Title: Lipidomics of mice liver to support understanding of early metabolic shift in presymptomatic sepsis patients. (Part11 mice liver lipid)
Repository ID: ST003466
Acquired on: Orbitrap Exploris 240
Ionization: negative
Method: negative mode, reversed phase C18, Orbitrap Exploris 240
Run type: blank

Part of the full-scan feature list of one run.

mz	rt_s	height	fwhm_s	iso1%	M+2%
234.761	477	2.7e4	11	-	-
650.800	478	3.3e4	24	-	-
622.856	479	5.0e4	23	-	-
684.826	479	4.3e4	25	-	-
764.780	479	3.3e4	7	-	-
784.764	479	2.8e4	5	-	-
429.877	479	5.0e4	3	-	-
352.854	479	3.9e4	5	-	-
371.900	479	3.5e4	4	-	-
616.224	479	3.2e4	25	-	-
391.887	479	3.1e4	8	-	-
571.850	479	2.8e4	9	-	-
618.783	479	2.8e4	30	-	-
299.919	479	2.6e4	9	-	-
244.849	479	2.6e4	5	-	-
432.857	480	3.5e4	32	-	-
312.857	480	3.5e4	18	-	-
951.232	481	3.1e4	5	-	-
362.934	481	4.1e4	4	-	-
452.863	481	2.9e4	16	-	-
328.903	481	2.7e4	5	-	-
295.043	482	4.1e4	38	-	-
1024.197	482	3.4e4	5	-	-
1032.092	482	3.1e4	7	-	-
366.911	483	2.9e4	23	-	-
780.760	483	3.7e4	3	-	-
612.827	483	3.2e4	11	-	-
374.846	483	3.0e4	51	-	-
440.908	483	2.9e4	17	-	-
718.788	483	2.5e4	9	-	-
503.140	483	2.5e4	26	-	-
849.566	484	5.0e4	9	-	-
284.950	484	3.1e4	18	-	-
346.882	484	2.9e4	12	-	-
311.934	484	2.7e4	7	-	-
618.222	484	2.6e4	16	-	-
452.845	485	3.3e4	22	-	-
1131.524	485	3.2e4	5	-	-
260.932	485	2.9e4	5	-	-
624.792	485	2.5e4	21	-	-
492.831	485	5.6e4	9	-	-
789.574	485	3.8e4	9	-	-
225.002	485	3.4e4	10	-	-
881.566	485	3.1e4	7	-	-
544.839	485	3.1e4	5	-	-
758.764	485	2.9e4	7	-	-
212.786	485	2.4e4	12	-	-
855.562	486	5.1e4	10	-	-
465.247	486	4.4e4	14	-	-
788.578	486	4.3e4	7	-	-
1125.509	486	4.1e4	7	-	-
347.020	486	3.3e4	9	-	-
227.495	486	3.0e4	24	-	-
297.003	486	2.7e4	14	-	-
355.101	486	2.7e4	11	-	-
300.004	487	3.2e4	18	-	-
985.524	487	3.2e4	8	-	-
253.960	487	3.1e4	28	-	-
222.028	487	3.0e4	17	-	-
258.952	487	3.0e4	16	-	-
535.289	487	3.0e4	17	-	-
517.112	487	2.9e4	22	-	-
504.804	487	2.9e4	15	-	-
814.595	487	2.6e4	5	-	-
565.281	487	5.4e4	12	-	-
1063.537	487	4.5e4	10	78	-
418.071	487	4.3e4	9	-	-
388.874	487	3.6e4	77	-	-
273.827	487	3.4e4	10	-	-
202.073	487	3.4e4	5	-	-
923.550	487	2.9e4	5	-	-
310.905	487	2.8e4	10	-	-
300.013	487	2.7e4	8	-	-
444.106	487	2.5e4	4	-	-
250.980	487	2.5e4	6	-	-
917.540	487	2.5e4	5	-	-
362.935	488	4.2e4	4	-	-
800.613	488	4.2e4	11	-	-
836.778	488	3.7e4	37	-	-
702.808	488	3.2e4	14	-	-
217.850	488	3.6e4	26	-	-
608.812	488	2.4e4	13	-	-
608.330	489	5.2e4	16	-	-
274.960	489	3.6e4	12	-	-
728.812	489	3.5e4	9	-	-
690.843	489	3.0e4	16	-	-
416.074	490	3.3e4	33	-	-
495.244	490	3.2e4	11	-	-
650.799	491	3.5e4	30	-	-
309.860	491	2.4e4	7	-	-
436.816	492	3.2e4	59	-	-
587.837	492	2.6e4	8	-	-
656.808	492	3.2e4	13	-	-
452.863	492	3.2e4	13	-	-
543.224	492	3.1e4	15	-	-
780.760	493	3.7e4	17	-	-
260.983	493	2.8e4	34	-	-
393.171	493	2.5e4	14	-	-
246.965	494	3.1e4	30	-	-
690.778	494	2.4e4	14	-	-
634.761	495	2.6e4	7	-	-
473.852	495	2.5e4	7	-	-
562.816	496	2.9e4	15	-	-
770.735	496	2.6e4	5	-	-
692.779	496	2.4e4	3	-	-
776.747	497	2.5e4	6	-	-
758.764	498	3.0e4	13	-	-
790.782	498	2.9e4	14	-	-
582.816	499	3.9e4	13	-	-
433.871	499	3.5e4	23	-	-
424.843	499	2.5e4	19	-	-
826.751	500	3.2e4	11	-	-
328.881	500	3.2e4	55	-	-
391.888	500	2.7e4	4	-	-
497.864	500	2.7e4	3	-	-
476.851	500	2.5e4	6	-	-
244.849	500	2.5e4	27	-	-
684.827	501	2.5e4	15	-	-
320.875	502	2.9e4	24	-	-
234.761	502	2.8e4	17	-	-
520.832	502	3.5e4	11	-	-
728.811	502	2.7e4	6	-	-
842.733	503	3.7e4	17	-	-
441.892	504	3.2e4	21	-	-
452.845	505	3.0e4	25	-	-
297.004	505	3.0e4	21	-	-
504.804	505	2.7e4	23	-	-
271.921	505	2.4e4	26	-	-
324.882	506	2.8e4	41	-	-
501.858	508	3.0e4	19	-	-
842.794	508	2.7e4	17	-	-
284.950	508	2.5e4	5	-	-
535.289	508	2.4e4	15	-	-
293.179	509	2.8e4	17	-	-
572.791	509	2.7e4	22	-	-
516.819	509	2.6e4	7	-	-
544.840	510	3.1e4	63	-	-
206.855	510	2.7e4	12	-	-
648.788	510	2.5e4	21	-	-
371.900	510	2.4e4	19	-	-
299.919	510	5.8e4	4	-	-
367.906	510	5.8e4	3	-	-
263.852	510	4.2e4	13	-	-
219.862	510	4.2e4	4	-	-
848.747	510	4.0e4	18	-	-
231.871	510	4.0e4	11	-	-
619.786	510	3.5e4	23	-	-
618.781	510	3.5e4	11	-	-
427.858	510	3.1e4	9	-	-
526.848	510	3.0e4	28	-	-
351.942	510	2.9e4	16	-	-
421.842	510	2.8e4	13	-	-
346.881	510	2.7e4	7	-	-
774.743	511	3.1e4	5	-	-
322.845	511	2.8e4	32	-	-
310.905	512	2.7e4	19	-	-
260.983	512	3.1e4	13	-	-
790.782	514	3.8e4	10	-	-
728.812	514	3.2e4	9	-	-
684.827	514	2.7e4	7	-	-
764.781	514	2.5e4	5	-	-
517.112	514	2.6e4	4	-	-
832.767	515	3.1e4	10	-	-
718.785	515	2.7e4	23	-	-
508.815	516	4.1e4	10	-	-
826.754	516	2.4e4	9	-	-
616.840	516	3.2e4	5	-	-
590.835	516	3.1e4	20	-	-
206.979	516	2.7e4	6	-	-
450.846	516	2.6e4	15	-	-
391.887	516	2.5e4	7	-	-
482.870	516	2.5e4	8	-	-
410.898	517	3.4e4	24	-	-
518.833	518	4.2e4	53	-	-
424.843	518	3.1e4	17	-	-
556.809	518	2.5e4	10	-	-
225.799	519	4.7e4	3	-	-
212.946	519	2.9e4	27	-	-
495.109	520	3.1e4	4	-	-
702.809	520	3.0e4	10	-	-
440.909	520	2.5e4	19	-	-
218.844	521	3.1e4	16	-	-
526.849	521	2.8e4	5	-	-
618.782	521	2.4e4	8	-	-
260.932	523	3.3e4	13	-	-
310.858	523	2.6e4	20	-	-
706.759	524	3.4e4	6	-	-
414.882	524	2.5e4	5	-	-
216.937	524	3.6e4	70	-	-
728.812	524	3.3e4	8	-	-
718.789	524	3.1e4	15	-	-
328.904	526	2.5e4	17	-	-
452.863	527	3.6e4	89	-	-
650.802	528	3.4e4	17	-	-
320.875	528	2.5e4	18	-	-
836.779	528	3.7e4	15	-	-
495.845	528	2.5e4	15	-	-
690.778	529	3.1e4	27	-	-
790.783	529	3.0e4	11	-	-
758.765	529	2.9e4	12	-	-
366.911	529	2.7e4	17	-	-
312.857	529	2.6e4	37	-	-
336.930	530	3.0e4	72	-	-
504.804	530	2.8e4	12	-	-
358.860	531	3.0e4	7	-	-
324.942	531	3.0e4	7	-	-
352.854	532	3.7e4	5	-	-
568.832	532	2.6e4	13	-	-
254.924	532	2.5e4	5	-	-
362.940	532	3.8e4	8	-	-
299.919	532	2.9e4	18	-	-
346.881	534	2.9e4	53	-	-
526.848	534	2.6e4	11	-	-
440.908	534	2.6e4	8	-	-
241.824	535	2.8e4	32	-	-
618.783	535	2.6e4	7	-	-
326.904	536	3.0e4	21	-	-
223.927	536	2.9e4	7	-	-
463.853	537	2.5e4	5	-	-
340.203	538	3.0e4	9	-	-
324.882	538	2.7e4	4	-	-
712.838	538	4.6e4	26	-	-
206.979	538	2.6e4	7	-	-
362.934	539	4.3e4	38	-	-
608.811	539	2.5e4	6	-	-
269.933	539	2.5e4	54	-	-
562.816	540	3.0e4	14	-	-
526.848	540	2.8e4	11	-	-
582.819	540	5.3e4	20	-	-
244.849	540	2.9e4	9	-	-
310.905	540	2.7e4	9	-	-
358.860	540	2.7e4	13	-	-
706.759	540	2.6e4	4	-	-
307.897	540	2.4e4	5	-	-
476.852	541	3.3e4	8	-	-
297.003	541	2.6e4	4	-	-
618.222	541	2.4e4	11	-	-
716.778	542	3.5e4	13	-	-
258.952	542	3.1e4	16	-	-
273.827	542	2.8e4	11	-	-
590.833	542	2.6e4	15	-	-
644.789	542	5.7e4	21	-	-
520.832	542	4.1e4	11	-	-
616.224	542	3.9e4	19	-	-
217.850	542	3.6e4	9	-	-
557.816	542	3.6e4	24	-	-
231.871	542	3.3e4	23	-	-
214.783	542	3.1e4	27	-	-
371.901	542	2.6e4	14	-	-
225.799	543	5.9e4	13	-	-
216.781	543	3.8e4	27	-	-
427.858	543	3.6e4	11	-	-
223.886	543	3.1e4	5	-	-
246.965	543	3.1e4	54	-	-
619.786	543	3.0e4	23	-	-
684.827	543	2.6e4	16	-	-
842.731	543	2.4e4	9	-	-
576.802	544	5.3e4	10	-	-
702.809	544	4.0e4	60	-	-
656.809	544	3.2e4	9	-	-
535.288	544	3.2e4	16	-	-
512.166	544	5.5e4	15	-	-
265.148	544	4.9e4	14	-	-
588.820	544	4.3e4	11	-	-
220.845	544	4.3e4	31	-	-
503.140	544	4.0e4	11	-	-
291.200	544	3.1e4	48	-	-
204.940	544	2.9e4	11	-	-
493.112	544	2.8e4	8	-	-
444.105	544	2.6e4	8	-	-
460.105	544	2.6e4	16	-	-
243.955	544	2.6e4	7	-	-
690.844	545	4.0e4	32	-	-
366.911	545	3.6e4	10	-	-
650.802	545	3.5e4	17	-	-
566.775	545	3.4e4	11	-	-
593.122	545	3.2e4	21	-	-
328.881	545	3.1e4	22	-	-
309.174	545	2.7e4	8	-	-
211.949	546	3.9e4	20	-	-
441.892	546	3.7e4	10	-	-
543.224	546	3.3e4	17	-	-
790.782	546	3.1e4	14	-	-
473.851	546	3.1e4	7	-	-
348.984	546	2.8e4	28	-	-
571.851	546	2.6e4	5	-	-
572.851	546	3.8e4	11	-	-
465.247	546	3.8e4	9	-	-
774.746	546	3.1e4	15	-	-
630.805	546	2.9e4	30	-	-
690.779	546	2.7e4	19	-	-
340.203	546	2.7e4	3	-	-
640.836	546	2.5e4	13	-	-
219.862	547	4.2e4	5	-	-
507.293	547	3.9e4	9	-	-
764.781	547	3.6e4	58	-	-
496.103	547	3.3e4	23	-	-
418.071	547	3.2e4	27	-	-
446.102	547	3.0e4	17	-	-
548.851	547	2.4e4	6	-	-
259.816	548	5.1e4	29	-	-
416.074	548	4.5e4	24	-	-
616.839	548	4.1e4	29	-	-
257.955	548	4.0e4	10	-	-
253.960	548	2.5e4	12	-	-
352.854	548	5.1e4	6	-	-
271.921	548	4.9e4	14	-	-
241.946	548	4.1e4	7	-	-
618.785	548	4.0e4	16	-	-
433.871	548	3.2e4	15	-	-
310.906	548	3.2e4	11	-	-
227.496	548	3.1e4	11	-	-
312.857	548	3.1e4	12	-	-
293.179	548	3.0e4	22	-	-
205.988	548	2.9e4	18	-	-
217.850	548	2.8e4	7	-	-
310.859	548	2.6e4	42	-	-
265.850	549	4.3e4	17	-	-
440.909	549	3.8e4	13	-	-
362.941	549	3.8e4	18	-	-
494.827	549	2.9e4	7	-	-
444.880	549	2.6e4	8	-	-
780.761	550	3.7e4	40	-	-
495.108	550	2.5e4	15	-	-
371.900	551	2.5e4	7	-	-
564.829	552	3.3e4	32	-	-
436.816	552	2.8e4	27	-	-
318.852	552	3.0e4	15	-	-
318.023	552	2.7e4	7	-	-
284.924	553	3.4e4	15	-	-
692.779	553	3.0e4	10	-	-
297.003	553	2.6e4	6	-	-
556.807	554	3.2e4	5	-	-
590.834	554	2.8e4	17	-	-
842.794	554	2.5e4	6	-	-
222.028	554	2.7e4	10	-	-
440.829	554	2.6e4	13	-	-
387.876	554	2.5e4	5	-	-
690.844	556	2.5e4	7	-	-
706.760	556	2.5e4	21	-	-
848.747	557	2.7e4	13	-	-
358.861	558	2.7e4	10	-	-
378.275	558	2.5e4	17	-	-
612.827	559	3.1e4	9	-	-
500.845	560	3.3e4	58	-	-
517.112	560	2.6e4	28	-	-
206.855	560	2.5e4	5	-	-
684.827	560	3.0e4	8	-	-
429.876	561	2.5e4	13	-	-
448.831	562	2.4e4	10	-	-
758.766	562	3.5e4	22	-	-
212.946	562	3.2e4	5	-	-
640.837	562	2.8e4	11	-	-
482.870	563	2.7e4	13	-	-
616.224	563	2.6e4	10	-	-
842.734	564	3.2e4	10	-	-
535.288	564	2.7e4	10	-	-
660.825	564	4.9e4	12	-	-
650.805	565	3.9e4	3	-	-
608.331	565	3.0e4	25	-	-
544.839	565	2.8e4	11	-	-
447.850	565	2.7e4	12	-	-
587.836	565	2.4e4	11	-	-
525.866	566	3.5e4	48	-	-
702.751	566	3.0e4	5	-	-
571.852	566	2.6e4	4	-	-
503.140	566	2.4e4	7	-	-
728.812	566	3.0e4	17	-	-
362.941	566	3.0e4	3	-	-
465.247	566	3.0e4	26	-	-
572.851	567	4.3e4	18	-	-
427.858	567	3.9e4	20	-	-
501.858	568	2.5e4	11	-	-
272.959	568	4.4e4	12	-	-
241.946	568	3.2e4	5	-	-
227.795	568	3.2e4	6	-	-
371.901	568	2.8e4	13	-	-
421.841	568	2.7e4	9	-	-
351.941	568	2.7e4	14	-	-
208.936	569	2.7e4	36	-	-
690.843	569	2.6e4	11	-	-
362.935	570	3.6e4	3	-	-
452.845	570	2.9e4	6	-	-
206.855	570	2.8e4	26	-	-
320.875	570	2.7e4	17	-	-
258.952	571	2.7e4	46	-	-
243.947	571	3.9e4	20	-	-
690.777	571	3.0e4	11	-	-
530.867	572	3.7e4	27	-	-
495.846	572	2.7e4	15	-	-
832.768	572	2.7e4	9	-	-
362.940	573	4.5e4	11	-	-
326.904	573	3.1e4	30	-	-
222.028	573	3.0e4	25	-	-
346.881	573	2.9e4	8	-	-
391.031	574	3.7e4	7	-	-
312.857	574	2.5e4	21	-	-
546.837	574	2.5e4	5	-	-
232.840	575	2.6e4	5	-	-
420.841	576	5.9e4	6	-	-
